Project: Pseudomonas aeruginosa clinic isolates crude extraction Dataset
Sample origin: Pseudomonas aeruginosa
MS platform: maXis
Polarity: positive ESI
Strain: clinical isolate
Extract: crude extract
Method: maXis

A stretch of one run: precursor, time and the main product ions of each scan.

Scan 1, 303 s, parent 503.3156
67.073[41]
194.119[41]
219.113[40]
242.149[200]
243.147[75]
244.164[999]
245.166[259]
258.139[78]
258.179[59]
260.158[751]
261.158[196]
318.182[51]

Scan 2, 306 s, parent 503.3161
159.064[57]
212.916[44]
242.149[121]
244.164[999]
245.167[295]
258.142[179]
259.177[42]
260.158[930]
261.158[170]
321.199[59]

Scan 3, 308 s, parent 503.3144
242.149[86]
244.163[999]
245.167[196]
246.168[56]
258.142[273]
258.178[64]
259.145[44]
259.185[41]
260.158[611]
261.163[61]
262.162[50]

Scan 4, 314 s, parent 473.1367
58.999[180]
95.956[183]
100.106[164]
139.034[158]
171.142[175]
175.929[230]
178.033[180]
188.032[172]
244.163[358]
245.162[250]
256.130[166]
263.074[205]
268.020[172]
269.952[161]
298.132[172]
304.065[183]
321.212[164]
339.221[161]
343.108[180]
351.829[186]
394.096[172]
394.183[183]
409.166[255]
410.168[400]
417.075[252]
434.137[191]
440.021[166]
473.137[999]

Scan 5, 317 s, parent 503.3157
159.068[41]
244.164[999]
245.166[186]
258.176[56]
260.158[685]
261.162[221]

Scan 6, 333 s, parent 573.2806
67.973[94]
196.036[87]
246.151[87]
270.750[99]
286.172[306]
287.156[96]
288.291[97]
298.136[999]
299.141[288]
300.136[130]
313.146[197]
326.118[91]
329.897[139]
346.180[102]
346.832[90]
390.873[91]
402.771[99]
419.178[94]
425.945[94]
428.152[88]
463.902[93]
472.778[87]
472.959[85]
475.086[85]
480.167[87]
493.230[85]
494.751[102]
518.790[97]

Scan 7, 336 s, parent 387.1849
106.044[108]
107.079[137]
119.087[111]
147.114[193]
162.055[108]
175.013[999]
175.057[169]
189.141[106]
206.016[121]
227.045[150]
231.074[150]
251.011[115]
254.103[108]
258.059[106]
275.063[366]
276.063[193]
283.035[118]
287.112[108]
291.955[108]
298.102[157]
306.122[113]
314.834[106]
316.115[125]
316.839[113]
322.097[104]
331.121[188]
334.128[118]
339.203[113]

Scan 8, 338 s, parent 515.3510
258.179[999]
259.182[189]
260.158[318]

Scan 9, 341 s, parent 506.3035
133.012[84]
136.080[96]
149.895[83]
161.135[88]
182.085[95]
199.019[83]
203.959[88]
210.073[397]
211.077[141]
212.087[171]
213.087[83]
250.103[85]
269.207[89]
295.220[254]
302.261[99]
311.873[89]
313.145[100]
320.869[83]
339.216[185]
370.873[84]
378.801[85]
391.282[85]
403.031[88]
428.869[89]
449.238[306]
450.248[100]
451.362[87]
506.303[999]

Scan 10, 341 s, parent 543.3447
94.101[43]
258.178[46]
260.157[66]
270.179[999]
271.182[225]
272.194[719]
273.197[176]
274.172[220]
275.180[51]
286.173[377]
287.175[49]
288.195[49]
322.654[40]
392.828[45]
395.467[50]
541.305[48]

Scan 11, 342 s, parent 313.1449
118.889[189]
132.038[218]
133.044[195]
146.060[198]
159.065[260]
160.070[206]
172.075[238]
175.056[999]
176.061[226]
183.062[266]
184.070[361]
188.065[601]
200.068[192]
201.074[341]
211.081[203]
219.081[292]
225.080[195]
227.082[229]
228.107[192]
258.890[378]
261.905[195]
276.900[464]
282.971[206]
294.915[710]
296.196[358]
296.325[435]
297.330[300]
298.208[232]

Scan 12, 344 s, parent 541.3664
270.179[999]
271.182[267]
272.194[754]
273.197[162]
286.173[98]

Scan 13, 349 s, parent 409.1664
134.009[40]
136.113[39]
147.119[45]
169.158[43]
199.799[47]
221.004[39]
227.120[47]
229.048[46]
233.857[38]
241.266[38]
263.891[38]
270.177[52]
290.045[39]
296.003[39]
321.202[213]
323.186[40]
339.213[208]
340.220[82]
341.235[49]
355.862[49]
357.220[58]
363.224[39]
365.342[44]
370.873[62]
376.972[44]
384.876[43]
390.299[41]
409.167[999]

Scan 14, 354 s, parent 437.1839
145.952[21]
157.053[22]
176.059[35]
190.124[28]
243.207[23]
260.156[22]
282.854[22]
294.865[21]
300.152[38]
302.163[102]
302.773[21]
303.115[94]
313.861[24]
323.974[25]
324.998[23]
326.308[24]
330.392[24]
330.888[25]
342.845[23]
346.055[24]
357.165[29]
379.820[28]
403.204[34]
409.928[24]
421.211[22]
430.939[24]
434.497[24]
437.181[999]

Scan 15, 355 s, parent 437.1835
98.049[115]
155.058[115]
162.052[123]
176.064[116]
188.067[111]
201.883[118]
216.878[102]
233.106[113]
233.899[106]
242.070[115]
244.151[109]
246.816[101]
281.121[104]
290.889[99]
300.160[172]
302.166[415]
303.171[106]
324.049[104]
327.261[101]
332.865[144]
337.235[127]
349.162[99]
351.884[106]
371.155[101]
408.709[108]
411.412[115]
425.133[101]
437.183[999]

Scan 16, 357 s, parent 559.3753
60.049[41]
112.975[40]
184.075[40]
231.145[42]
270.179[874]
271.179[113]
272.194[999]
273.196[268]
274.206[50]
284.193[70]
285.197[152]
286.201[97]
287.190[53]
288.110[45]
288.188[982]
288.231[71]
289.190[316]
290.196[58]
292.157[79]
294.172[89]
300.183[50]
301.191[48]
310.171[60]
367.162[41]
405.158[54]
464.433[40]
498.452[52]

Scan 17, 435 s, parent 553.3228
129.048[29]
135.116[32]
169.043[39]
172.076[34]
187.052[54]
211.125[249]
212.127[76]
237.149[39]
242.149[29]
260.158[49]
261.160[58]
268.163[33]
270.188[53]
287.139[30]
288.189[38]
317.150[28]
357.179[353]
358.177[125]
383.198[32]
407.267[353]
408.270[102]
409.276[29]
411.195[42]
534.312[30]
535.323[40]
537.340[34]
538.340[31]
553.323[999]

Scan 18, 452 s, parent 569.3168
111.021[40]
170.991[57]
203.020[55]
211.052[166]
211.126[172]
227.015[40]
229.064[134]
270.175[54]
284.159[143]
286.170[78]
288.190[48]
296.195[41]
317.122[43]
352.683[40]
381.251[238]
382.264[53]
387.162[43]
391.046[43]
391.143[40]
399.189[274]
399.248[49]
400.189[149]
401.199[48]
422.311[40]
477.412[40]
518.441[42]
567.336[62]
569.320[999]

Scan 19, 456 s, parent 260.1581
76.055[43]
96.925[43]
107.922[54]
147.064[105]
159.061[47]
173.141[51]
175.058[815]
175.816[47]
176.063[113]
176.899[46]
177.066[55]
178.070[44]
183.087[54]
186.051[87]
188.064[146]
188.212[45]
189.051[46]
189.073[82]
190.080[52]
190.121[43]
198.916[90]
199.922[47]
214.110[45]
216.923[109]
218.928[72]
234.935[74]
257.063[44]
260.157[999]

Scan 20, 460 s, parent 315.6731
109.097[418]
110.975[387]
134.056[351]
134.911[400]
134.936[381]
144.038[393]
146.060[999]
158.021[381]
163.024[400]
176.201[375]
188.062[357]
198.957[363]
206.053[375]
209.085[623]
210.081[405]
213.116[363]
223.038[381]
226.883[387]
227.096[448]
237.113[442]
247.038[381]
252.100[387]
267.161[369]
271.909[369]
273.128[442]
274.289[357]
294.906[745]
303.368[357]

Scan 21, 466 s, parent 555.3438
143.009[89]
211.126[107]
239.153[110]
244.165[174]
260.159[149]
266.153[144]
270.178[255]
271.180[136]
272.196[334]
273.190[111]
286.171[154]
288.186[133]
296.162[159]
296.188[107]
298.205[128]
313.098[106]
357.181[133]
391.082[91]
409.282[125]
411.204[118]
413.224[149]
440.238[90]
452.233[111]
537.331[999]
538.347[405]
539.346[130]
553.339[253]
555.339[717]

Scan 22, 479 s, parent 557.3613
139.151[152]
153.124[154]
163.146[169]
167.172[157]
171.059[294]
172.071[297]
178.073[169]
181.152[320]
194.041[154]
199.158[209]
215.124[157]
242.147[240]
260.160[567]
270.180[375]
272.193[178]
275.077[171]
276.152[211]
286.170[240]
288.180[157]
472.194[154]
474.137[199]
514.549[166]
539.351[999]
540.354[384]
541.352[230]
554.293[164]
554.338[216]
555.345[444]

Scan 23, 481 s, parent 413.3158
75.059[158]
125.004[161]
131.078[161]
134.094[161]
137.130[255]
163.142[177]
213.107[158]
224.129[172]
233.896[183]
256.878[153]
282.179[153]
284.868[191]
288.188[169]
301.159[156]
302.780[193]
316.845[368]
318.841[191]
331.208[234]
331.662[188]
338.841[161]
352.864[164]
365.175[183]
368.875[153]
370.875[228]
372.145[161]
379.156[266]
389.855[191]
413.315[999]

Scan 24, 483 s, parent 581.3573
237.031[123]
239.153[159]
240.161[110]
270.177[258]
271.123[117]
284.147[110]
288.190[314]
298.203[177]
299.215[160]
300.089[110]
303.081[119]
322.682[128]
329.131[123]
385.211[121]
403.267[117]
426.245[119]
435.289[213]
439.225[175]
441.245[175]
493.261[166]
501.298[114]
563.353[999]
564.360[209]
565.369[444]
566.370[132]
566.379[207]
567.369[175]
581.357[557]

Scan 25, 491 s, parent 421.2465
76.109[108]
78.019[135]
87.981[111]
125.055[131]
135.044[338]
136.043[121]
153.050[999]
154.053[154]
171.061[496]
209.142[158]
218.895[111]
220.922[108]
222.907[106]
280.874[106]
287.894[117]
294.182[110]
295.066[117]
309.123[158]
310.125[117]
311.217[106]
322.743[115]
330.884[123]
334.039[111]
336.665[140]
361.216[196]
364.039[154]
373.839[106]
421.245[232]

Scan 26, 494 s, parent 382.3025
110.055[55]
130.080[60]
142.997[57]
159.063[97]
160.066[49]
172.070[107]
181.128[54]
198.895[51]
214.119[80]
233.866[51]
242.141[52]
245.094[78]
253.900[59]
264.075[47]
269.932[54]
275.130[50]
278.848[61]
293.129[55]
295.692[63]
297.895[47]
308.245[56]
313.209[50]
314.876[49]
335.131[68]
369.414[68]
371.201[56]
380.283[49]
382.304[999]

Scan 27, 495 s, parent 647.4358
106.933[63]
147.062[80]
215.107[69]
223.088[70]
231.085[73]
253.026[65]
256.247[102]
291.109[71]
325.235[74]
335.212[999]
336.220[133]
337.239[78]
339.210[69]
344.211[67]
347.203[65]
351.198[82]
371.259[66]
378.062[74]
379.242[70]
431.290[70]
461.138[71]
466.330[82]
491.346[73]
531.713[69]
533.026[84]
556.966[88]
608.105[74]
627.300[67]

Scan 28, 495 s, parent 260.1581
47.988[58]
50.979[56]
82.873[66]
98.068[73]
104.046[57]
113.150[55]
119.033[56]
146.056[189]
147.063[146]
148.060[57]
148.842[67]
159.065[102]
162.050[56]
164.929[59]
175.057[999]
176.065[125]
186.050[188]
188.063[146]
189.073[70]
200.103[60]
200.924[83]
204.093[58]
212.913[117]
218.934[85]
232.093[70]
234.941[69]
248.118[61]
260.160[851]

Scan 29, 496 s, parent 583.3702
137.133[116]
211.126[123]
229.814[130]
239.156[431]
258.143[113]
262.929[113]
269.009[122]
270.069[130]
270.180[118]
286.165[307]
287.019[204]
302.160[147]
351.019[123]
351.355[150]
352.848[111]
353.098[123]
385.212[474]
400.714[111]
402.101[116]
417.023[122]
428.144[114]
437.314[440]
439.295[188]
469.186[127]
563.339[123]
581.344[157]
581.387[259]
583.363[999]

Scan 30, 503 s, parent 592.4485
220.139[59]
262.132[82]
281.128[90]
282.152[67]
295.187[537]
296.191[153]
308.149[59]
309.163[86]
310.166[112]
313.107[83]
313.199[999]
314.201[182]
315.218[61]
323.072[86]
331.208[767]
332.209[192]
339.066[107]
421.219[65]
438.187[71]
451.181[107]
466.215[102]
476.259[65]
530.325[78]
532.330[66]
561.334[104]
571.473[66]
577.362[83]
590.355[172]

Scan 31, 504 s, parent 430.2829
103.051[166]
122.982[155]
131.049[152]
159.111[163]
162.050[152]
167.064[157]
185.079[157]
188.073[350]
194.213[168]
199.055[193]
215.127[160]
236.128[155]
247.247[157]
263.181[174]
270.154[152]
284.184[168]
312.158[251]
312.225[163]
313.195[298]
318.157[574]
319.171[257]
341.724[166]
360.673[166]
371.926[166]
374.218[166]
413.779[163]
427.344[160]
430.282[999]

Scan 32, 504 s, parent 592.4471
86.029[56]
280.214[71]
295.187[621]
296.188[181]
302.176[49]
302.208[56]
312.840[50]
313.198[999]
314.203[117]
322.072[63]
331.208[779]
332.216[177]
333.235[68]
337.093[118]
339.064[92]
349.221[78]
425.137[50]
449.201[81]
466.214[95]
467.213[49]
467.254[90]
478.234[50]
571.461[57]
577.362[64]
578.391[54]
579.348[54]
589.327[62]
590.347[193]

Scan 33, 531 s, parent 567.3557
134.168[63]
144.904[70]
158.962[77]
194.172[77]
195.819[75]
226.952[173]
239.148[64]
241.748[86]
260.164[72]
274.171[75]
277.172[999]
278.172[356]
284.158[75]
286.173[213]
288.188[104]
308.940[72]
314.171[63]
314.202[96]
327.152[565]
328.252[81]
357.252[81]
384.825[66]
412.841[68]
428.206[66]
454.211[80]
456.847[65]
564.412[70]
567.353[116]

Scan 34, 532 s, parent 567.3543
107.126[61]
158.963[111]
186.122[60]
209.862[65]
226.947[91]
244.164[62]
270.173[93]
277.170[999]
278.171[86]
281.124[60]
284.156[100]
286.170[220]
287.193[64]
288.191[166]
289.196[79]
314.204[86]
327.151[306]
328.156[89]
365.217[60]
379.355[67]
381.294[69]
405.342[70]
423.199[70]
423.686[66]
432.923[64]
518.826[63]
558.290[73]
565.365[96]

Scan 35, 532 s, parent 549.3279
105.067[161]
161.059[153]
163.059[153]
183.064[164]
189.042[166]
207.063[252]
225.067[519]
263.129[231]
265.075[185]
272.150[153]
286.169[150]
294.912[158]
308.157[150]
333.985[156]
335.233[258]
336.122[145]
340.872[188]
362.822[175]
390.844[156]
437.201[277]
437.246[166]
448.822[158]
451.671[161]
489.302[263]
490.299[252]
490.335[172]
529.294[180]
549.328[999]

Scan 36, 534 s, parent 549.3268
139.078[120]
161.060[142]
167.065[175]
185.201[122]
187.174[148]
208.068[117]
225.072[554]
226.079[144]
236.143[120]
253.133[117]
262.162[119]
281.130[307]
307.156[146]
325.099[157]
344.868[119]
377.181[227]
416.495[115]
427.231[115]
433.239[157]
437.202[179]
454.253[115]
459.257[148]
484.807[120]
489.306[807]
489.348[235]
490.312[262]
505.252[120]
549.327[999]

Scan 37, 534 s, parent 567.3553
47.066[85]
75.941[99]
122.993[135]
147.151[87]
153.026[95]
158.958[89]
226.945[196]
270.183[111]
274.161[98]
277.169[999]
278.176[138]
286.175[222]
287.183[101]
288.187[236]
289.189[320]
300.886[92]
327.156[166]
328.152[338]
329.160[113]
378.960[87]
386.990[89]
390.861[87]
399.771[105]
478.190[90]
482.375[169]
482.414[89]
564.376[93]
565.367[122]

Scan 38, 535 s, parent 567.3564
128.946[80]
154.046[77]
201.081[90]
226.946[105]
230.067[72]
232.141[72]
250.171[73]
257.788[73]
277.172[999]
278.174[174]
279.184[102]
282.145[78]
284.158[96]
286.177[121]
288.190[160]
321.134[73]
327.153[448]
327.672[78]
328.155[165]
329.166[162]
390.861[121]
431.335[80]
482.370[170]
546.510[76]
552.408[76]
564.391[91]
565.464[94]
567.357[106]

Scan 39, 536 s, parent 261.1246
51.941[47]
52.998[73]
93.950[56]
104.046[67]
107.073[53]
115.052[56]
118.023[47]
119.085[46]
121.835[47]
123.010[42]
146.056[58]
147.063[170]
148.064[103]
159.057[48]
161.044[55]
162.055[59]
175.010[46]
175.058[999]
176.061[218]
178.998[74]
186.043[86]
188.063[148]
202.080[49]
205.092[75]
215.107[42]
242.144[59]
244.095[43]
248.127[48]

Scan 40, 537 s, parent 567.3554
123.077[92]
133.067[86]
158.965[79]
171.098[80]
240.916[82]
269.161[85]
270.176[144]
274.009[80]
277.171[999]
278.173[137]
279.184[133]
284.159[138]
286.177[159]
288.188[181]
289.191[134]
314.199[124]
324.868[92]
325.135[92]
326.150[80]
327.150[394]
339.841[90]
375.849[83]
399.246[80]
422.295[90]
482.795[85]
487.390[80]
509.319[86]
565.443[93]

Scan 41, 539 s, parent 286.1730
47.076[45]
101.955[44]
103.046[44]
118.062[44]
130.055[58]
134.021[51]
146.014[47]
146.058[157]
147.040[43]
147.063[215]
147.086[44]
158.863[49]
160.083[49]
162.060[61]
174.050[105]
175.058[999]
176.062[107]
186.050[913]
187.049[217]
188.065[171]
189.071[244]
193.975[49]
201.077[61]
202.081[173]
203.084[85]
203.911[45]
214.085[72]
286.173[463]

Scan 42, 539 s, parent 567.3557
122.984[117]
129.976[115]
144.067[113]
172.114[123]
212.095[113]
216.761[113]
226.940[293]
244.163[232]
249.781[123]
265.244[130]
270.195[119]
274.128[123]
277.171[836]
278.177[318]
279.184[217]
279.207[119]
284.156[213]
286.171[113]
288.187[144]
296.205[125]
314.190[144]
327.155[999]
329.164[169]
384.848[117]
386.782[113]
409.184[144]
432.762[113]
551.305[138]

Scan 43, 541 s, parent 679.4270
211.091[141]
245.153[146]
265.963[189]
314.203[155]
321.212[141]
329.214[152]
336.213[139]
336.797[141]
342.199[152]
354.101[155]
355.213[184]
365.129[125]
383.239[133]
423.190[237]
424.177[168]
480.817[152]
501.819[139]
505.349[133]
520.753[144]
531.741[208]
578.730[163]
605.768[136]
611.391[139]
617.376[141]
672.741[165]
676.497[136]
677.398[179]
679.427[999]

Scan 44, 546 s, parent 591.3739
134.051[114]
172.036[172]
175.060[119]
252.865[122]
270.180[157]
276.250[124]
281.104[119]
286.206[122]
286.283[145]
286.869[162]
297.675[129]
300.193[131]
304.163[160]
308.192[129]
314.104[136]
341.199[114]
363.209[122]
390.837[119]
391.845[122]
397.202[117]
414.281[131]
424.198[138]
483.752[126]
502.301[134]
588.349[131]
588.417[148]
589.522[119]
591.374[999]

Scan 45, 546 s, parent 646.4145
205.082[102]
217.098[186]
223.078[146]
226.944[98]
257.124[98]
280.159[107]
288.186[102]
316.216[122]
323.219[148]
339.208[167]
340.178[107]
341.231[179]
343.241[107]
357.116[105]
368.871[109]
399.863[109]
442.348[112]
466.851[133]
472.248[105]
490.795[143]
491.337[110]
534.791[109]
582.617[109]
583.366[100]
584.375[102]
586.381[133]
644.399[880]
646.413[999]

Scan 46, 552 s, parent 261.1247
45.065[52]
69.035[56]
83.874[61]
84.007[61]
117.844[66]
122.055[55]
124.910[58]
146.053[92]
147.061[98]
148.064[57]
158.046[56]
159.063[62]
167.908[82]
174.051[55]
175.058[999]
176.060[161]
177.074[60]
188.063[122]
188.217[66]
189.073[52]
203.085[52]
212.913[52]
220.112[61]
245.125[55]
247.116[69]
257.124[56]
257.159[83]
261.127[125]

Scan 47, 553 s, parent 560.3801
151.076[109]
153.041[115]
170.147[112]
174.040[115]
190.114[126]
197.077[189]
236.125[205]
239.085[165]
254.128[167]
260.157[383]
270.179[143]
276.116[126]
303.139[143]
312.873[113]
331.322[110]
382.830[186]
388.238[188]
446.251[106]
448.256[233]
449.260[107]
500.361[350]
501.361[140]
519.293[148]
544.443[112]
557.428[229]
558.362[121]
558.434[394]
560.382[999]

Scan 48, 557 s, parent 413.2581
76.053[78]
113.987[70]
123.048[97]
125.128[91]
153.115[72]
153.814[63]
170.998[200]
171.994[65]
186.981[128]
189.011[641]
190.014[80]
209.047[75]
213.834[66]
220.227[70]
236.850[74]
240.177[78]
240.896[71]
288.190[68]
293.013[65]
301.133[999]
302.134[228]
303.143[88]
306.857[74]
311.045[75]
318.047[91]
322.863[66]
340.868[67]
413.255[515]

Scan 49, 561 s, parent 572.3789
174.124[34]
202.118[53]
205.784[21]
220.130[32]
229.253[24]
230.115[53]
248.122[186]
249.122[62]
266.132[108]
267.136[42]
286.172[30]
288.190[42]
300.872[26]
314.217[23]
317.162[31]
348.126[22]
349.434[22]
350.139[20]
400.236[61]
402.245[21]
460.259[111]
461.261[67]
512.359[111]
534.478[21]
536.982[21]
570.370[23]
570.471[35]
572.378[999]

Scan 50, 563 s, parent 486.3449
77.068[57]
108.073[36]
132.139[42]
217.077[42]
239.155[42]
244.087[68]
262.100[179]
265.911[40]
287.193[50]
293.170[39]
295.063[41]
298.211[35]
301.096[53]
306.846[37]
309.727[37]
315.018[39]
323.698[48]
326.686[39]
374.223[498]
375.226[213]
381.927[36]
393.067[38]
414.941[38]
438.324[42]
446.428[45]
452.216[43]
469.134[37]
486.346[999]

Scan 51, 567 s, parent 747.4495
158.971[123]
217.165[128]
226.956[239]
288.191[137]
318.161[178]
327.228[144]
418.262[178]
420.009[168]
437.201[194]
457.447[140]
499.865[140]
513.331[128]
534.800[133]
545.353[137]
552.333[133]
569.845[142]
577.501[149]
586.898[135]
595.390[135]
600.447[173]
606.757[125]
606.796[128]
614.770[130]
630.737[128]
671.782[133]
679.781[125]
745.468[268]
747.450[999]
